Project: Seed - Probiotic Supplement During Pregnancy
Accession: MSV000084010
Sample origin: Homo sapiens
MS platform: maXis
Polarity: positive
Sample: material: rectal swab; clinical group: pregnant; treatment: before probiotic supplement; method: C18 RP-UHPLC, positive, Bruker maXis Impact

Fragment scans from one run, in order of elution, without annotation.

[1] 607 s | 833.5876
99.080 : 270, 115.076 : 388, 117.091 : 1000,
157.104 : 348, 157.122 : 327, 175.133 : 575,
186.124 : 330, 233.175 : 361, 313.199 : 265,
331.210 : 255, 389.251 : 827, 447.292 : 969,
505.334 : 854, 506.337 : 243, 563.376 : 758,
621.417 : 758, 622.420 : 250, 679.458 : 782,
737.501 : 582, 795.541 : 408, 830.058 : 695,
830.559 : 521

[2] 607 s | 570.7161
115.076 : 7, 174.070 : 20, 191.021 : 8,
203.094 : 18, 204.094 : 11, 209.031 : 9,
233.112 : 10, 247.048 : 8, 249.064 : 11,
251.058 : 8, 261.134 : 6, 262.129 : 7,
305.092 : 9, 337.105 : 8, 365.143 : 9,
389.252 : 8, 423.185 : 6, 447.293 : 9,
505.328 : 12, 539.269 : 8, 563.375 : 10,
570.715 : 1000

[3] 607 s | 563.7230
81.032 : 260, 117.090 : 435, 175.133 : 345,
313.200 : 464, 331.208 : 304, 337.105 : 229,
351.225 : 388, 371.239 : 300, 380.245 : 445,
389.249 : 954, 400.261 : 248, 409.268 : 687,
409.770 : 342, 429.282 : 342, 438.287 : 627,
438.787 : 338, 447.291 : 1000, 467.308 : 436,
467.812 : 270, 496.327 : 352, 496.829 : 257,
505.332 : 435

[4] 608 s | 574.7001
174.070 : 72, 175.072 : 33, 247.047 : 37,
249.061 : 105, 289.094 : 38, 307.106 : 65,
337.104 : 31, 365.142 : 44, 389.254 : 33,
423.193 : 38, 447.287 : 34, 481.228 : 34,
505.334 : 63, 563.371 : 97, 571.051 : 156,
571.384 : 1000, 571.721 : 448, 572.052 : 169,
572.388 : 52

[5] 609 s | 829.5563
99.081 : 64, 115.076 : 86, 117.091 : 199,
157.104 : 71, 157.121 : 80, 175.133 : 141,
186.123 : 90, 233.175 : 84, 313.199 : 56,
331.207 : 66, 389.250 : 176, 447.291 : 228,
505.333 : 197, 563.374 : 196, 621.416 : 181,
622.420 : 75, 679.460 : 165, 737.499 : 147,
738.503 : 60, 795.542 : 108, 796.544 : 57,
829.554 : 1000

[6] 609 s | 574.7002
174.071 : 134, 191.020 : 60, 209.032 : 74,
247.049 : 115, 249.061 : 112, 251.058 : 43,
261.105 : 57, 305.088 : 39, 307.105 : 70,
309.102 : 38, 337.106 : 36, 365.141 : 115,
423.182 : 41, 425.196 : 39, 447.291 : 67,
505.330 : 56, 539.267 : 63, 563.373 : 92,
571.050 : 206, 571.384 : 1000, 571.718 : 509,
572.055 : 180

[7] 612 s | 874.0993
337.103 : 8, 844.569 : 15, 845.080 : 12,
871.565 : 7, 871.633 : 7, 872.087 : 6,
872.592 : 154, 874.101 : 1000

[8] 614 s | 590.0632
115.964 : 14, 117.959 : 11, 121.062 : 8,
155.078 : 8, 174.073 : 16, 177.128 : 13,
203.091 : 25, 204.096 : 7, 232.111 : 11,
261.137 : 8, 305.090 : 7, 307.103 : 12,
337.104 : 8, 445.274 : 8, 447.288 : 17,
505.339 : 8, 588.403 : 9, 588.548 : 10,
590.061 : 1000

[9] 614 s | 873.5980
871.578 : 9, 872.086 : 9, 873.599 : 1000

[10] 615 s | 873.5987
871.578 : 7, 872.082 : 7, 873.599 : 1000

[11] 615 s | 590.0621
115.075 : 8, 117.093 : 6, 154.054 : 5,
174.071 : 10, 177.128 : 8, 191.023 : 6,
203.093 : 14, 247.046 : 8, 249.062 : 12,
262.132 : 7, 307.105 : 11, 389.252 : 7,
505.332 : 7, 563.373 : 14, 588.052 : 5,
590.062 : 1000

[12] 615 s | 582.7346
117.091 : 564, 175.132 : 399, 313.200 : 448,
331.210 : 511, 351.223 : 284, 371.241 : 315,
380.244 : 741, 380.747 : 364, 387.234 : 295,
389.250 : 833, 409.267 : 980, 409.766 : 337,
429.283 : 365, 438.288 : 633, 445.275 : 326,
447.293 : 1000, 467.307 : 584, 496.329 : 552,
503.319 : 282, 505.331 : 555, 525.351 : 285,
563.373 : 342
